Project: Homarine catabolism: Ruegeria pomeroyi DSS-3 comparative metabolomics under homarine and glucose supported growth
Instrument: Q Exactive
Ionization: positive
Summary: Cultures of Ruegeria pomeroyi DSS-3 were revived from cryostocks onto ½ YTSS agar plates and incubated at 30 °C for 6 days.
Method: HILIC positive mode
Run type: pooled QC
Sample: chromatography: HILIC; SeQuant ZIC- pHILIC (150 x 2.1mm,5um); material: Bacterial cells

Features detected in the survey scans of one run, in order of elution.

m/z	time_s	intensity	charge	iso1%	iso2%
81.0453	197	8.4e4	-	-	-
154.0497	200	2.2e4	-	-	-
85.0765	203	1.4e5	-	-	-
98.0716	203	7.2e4	-	-	-
119.0824	203	2.8e4	-	-	-
170.0778	204	4.9e4	-	-	-
140.0816	204	2.3e4	-	-	-
125.0426	204	2.9e4	-	-	-
168.0654	205	2.6e4	-	-	-
160.0603	205	3.3e4	-	-	-
69.0454	206	2.1e4	-	-	-
154.0769	206	5.8e4	-	-	-
95.0244	207	1.0e5	-	-	-
125.0789	207	2.0e4	-	-	-
84.0642	207	7.1e4	-	-	-
152.0673	207	3.2e4	-	-	-
154.0800	208	4.5e4	-	-	-
172.0906	209	7.1e4	-	-	-
170.1000	209	2.1e4	-	-	-
100.1124	215	1.1e5	-	-	-
209.1018	216	2.1e4	-	-	-
95.0244	218	1.0e5	-	-	-
153.0660	219	1.9e4	-	-	-
152.0705	220	1.6e5	-	-	-
276.1075	220	5.0e4	-	-	-
111.0555	222	4.0e4	-	-	-
134.0600	223	3.7e4	-	-	-
173.0999	223	2.7e4	-	-	-
141.0657	223	6.1e4	-	-	-
252.1089	228	8.2e4	1	12	-
105.0742	231	8.8e4	-	-	-
116.0708	232	7.8e4	-	-	-
103.0869	232	1.4e5	-	-	-
85.0766	232	1.2e5	-	-	-
111.0919	232	9.3e4	-	-	-
97.0764	232	8.9e4	-	-	-
73.0767	232	7.8e4	-	-	-
126.1026	232	6.4e4	-	-	-
89.0714	232	6.3e4	-	-	-
102.0665	232	6.0e4	-	-	-
117.0661	232	5.0e4	-	-	-
76.0763	232	4.0e4	-	-	-
115.0868	232	3.9e4	-	-	-
117.1024	232	3.7e4	-	-	-
124.0868	232	3.3e4	-	-	-
609.3228	232	3.0e4	-	-	-
113.1076	232	2.8e4	-	-	-
100.0509	232	2.8e4	-	-	-
99.0921	232	2.7e4	-	-	-
640.3170	232	2.5e4	-	-	-
128.0818	232	1.9e4	-	-	-
128.1070	237	2.6e4	-	-	-
194.0671	240	1.4e5	-	-	-
150.1124	244	6.2e4	-	-	-
244.2633	244	2.5e4	-	-	-
124.0869	244	2.3e4	-	-	-
84.0642	245	7.0e4	-	-	-
228.2320	246	9.4e4	1	17	-
120.0808	246	5.4e4	-	-	-
180.1208	247	9.7e4	-	-	-
161.1283	247	7.1e4	1	10	-
165.1041	247	3.2e4	-	-	-
182.1341	247	2.6e4	-	-	-
150.0881	247	2.4e4	-	-	-
230.2476	247	5.8e4	-	-	-
163.1166	247	2.0e4	-	-	-
182.1301	248	1.1e5	-	-	-
163.0943	248	2.8e4	-	-	-
139.0501	248	2.2e4	-	-	-
120.0808	248	6.4e4	-	-	-
132.0443	248	2.6e4	-	-	-
132.0776	248	3.4e4	-	-	-
145.1779	248	2.2e4	-	-	-
150.0774	249	2.4e4	-	-	-
95.0244	249	1.0e5	-	-	-
315.3003	250	2.8e4	-	-	-
103.0869	259	1.4e5	-	-	-
117.1024	259	1.3e5	-	-	-
113.1075	259	1.3e5	-	-	-
109.0763	259	1.3e5	-	-	-
98.0716	259	1.2e5	-	-	-
95.0608	259	1.2e5	-	-	-
101.0713	259	1.1e5	-	-	-
124.0869	259	9.0e4	-	-	-
127.0866	259	8.9e4	-	-	-
115.0868	259	8.3e4	-	-	-
112.0871	259	7.7e4	-	-	-
99.0920	259	7.0e4	-	-	-
113.0711	259	6.6e4	-	-	-
139.0177	259	6.6e4	-	-	-
140.0817	259	6.6e4	-	-	-
99.0556	259	6.5e4	-	-	-
117.0660	259	6.4e4	-	-	-
125.1073	259	6.2e4	-	-	-
100.0509	259	5.7e4	-	-	-
126.0662	259	5.6e4	-	-	-
101.1076	259	4.1e4	-	-	-
122.0714	259	4.0e4	-	-	-
110.0715	259	3.9e4	-	-	-
150.1024	259	3.9e4	-	-	-
85.0765	259	3.9e4	-	-	-
128.0818	259	3.7e4	-	-	-
170.1285	259	2.8e4	-	-	-
169.1082	259	2.7e4	-	-	-
143.0813	259	2.6e4	-	-	-
162.1109	259	2.6e4	-	-	-
97.9917	259	2.4e4	-	-	-
141.0657	259	2.3e4	-	-	-
157.0971	259	2.3e4	-	-	-
115.1232	259	2.2e4	-	-	-
139.0864	259	2.1e4	-	-	-
167.1541	259	2.0e4	-	-	-
107.9670	266	6.0e4	-	-	-
135.0964	269	1.2e5	-	-	-
181.1017	269	7.6e4	-	-	-
162.0759	270	3.2e4	-	-	-
89.0795	272	2.3e4	-	-	-
136.1028	272	1.9e4	-	-	-
165.0734	273	2.7e4	-	-	-
134.0901	274	2.7e4	-	-	-
115.0868	276	3.4e4	-	-	-
117.1024	277	2.0e4	-	-	-
405.1345	278	3.4e4	-	-	-
384.1561	278	2.9e4	-	-	-
135.0964	279	1.1e5	1	12	-
135.0964	282	1.0e5	-	-	-
112.0620	282	3.0e4	-	-	-
167.0834	283	5.6e4	-	-	-
81.0453	288	8.9e4	-	-	-
87.0921	290	8.9e4	-	-	-
392.1907	290	2.0e4	-	-	-
212.0782	291	4.2e4	-	-	-
170.0595	291	2.6e4	-	-	-
273.0888	291	8.8e4	-	-	-
105.0450	291	4.2e4	-	-	-
124.0868	291	2.2e4	-	-	-
91.0295	292	7.5e4	-	-	-
134.1175	293	3.0e4	-	-	-
124.0869	294	2.5e4	-	-	-
270.1091	295	6.6e4	-	-	-
269.1009	295	7.1e4	-	-	-
257.1128	295	2.9e4	-	-	-
152.0704	296	5.1e4	-	-	-
479.1914	296	2.2e4	-	-	-
95.0244	297	1.1e5	-	-	-
85.0514	299	2.0e4	-	-	-
69.0454	299	2.1e4	-	-	-
84.0642	300	7.9e4	-	-	-
145.1415	300	2.1e4	-	-	-
60.0581	302	3.3e4	-	-	-
93.0407	303	4.4e4	-	-	-
137.0650	303	9.4e4	-	-	-
135.0964	304	4.0e4	-	-	-
137.0587	305	3.2e4	-	-	-
256.2632	308	2.9e4	-	-	-
149.0596	309	2.0e4	-	-	-
141.0468	309	3.1e4	-	-	-
128.1310	318	1.1e5	-	-	-
103.0545	318	7.2e4	-	-	-
121.0842	318	7.5e4	-	-	-
81.0453	321	8.0e4	-	-	-
127.1248	322	3.4e4	-	-	-
173.1301	324	3.3e4	-	-	-
128.1310	326	1.5e5	-	-	-
143.0835	326	2.7e4	-	-	-
175.1397	326	2.6e4	-	-	-
114.0664	326	4.1e4	-	-	-
143.0834	328	4.8e4	-	-	-
139.0977	328	3.6e4	-	-	-
143.0833	329	7.3e4	-	-	-
143.0833	331	1.2e5	-	-	-
110.0603	332	3.8e4	-	-	-
98.0905	332	1.9e4	-	-	-
148.0969	335	2.6e4	-	-	-
102.0665	335	1.4e5	-	-	-
89.0714	335	1.4e5	-	-	-
117.1024	335	1.2e5	-	-	-
75.0559	335	1.1e5	-	-	-
117.0660	335	1.1e5	-	-	-
127.0866	335	1.0e5	-	-	-
115.0868	335	9.9e4	-	-	-
129.1022	335	8.9e4	-	-	-
89.0350	335	8.6e4	-	-	-
76.0763	335	7.6e4	-	-	-
113.0712	335	7.5e4	-	-	-
69.0454	335	7.3e4	-	-	-
176.1393	335	7.3e4	-	-	-
99.0556	335	7.1e4	-	-	-
113.1075	335	6.5e4	-	-	-
202.1800	335	6.5e4	-	-	-
99.0920	335	6.3e4	-	-	-
124.0870	335	6.3e4	-	-	-
112.0871	335	6.1e4	-	-	-
114.0664	335	5.6e4	-	-	-
128.0819	335	5.6e4	-	-	-
140.0818	335	5.4e4	-	-	-
145.0969	335	4.4e4	-	-	-
100.0509	335	4.2e4	-	-	-
88.0510	335	3.9e4	-	-	-
154.0972	335	3.8e4	-	-	-
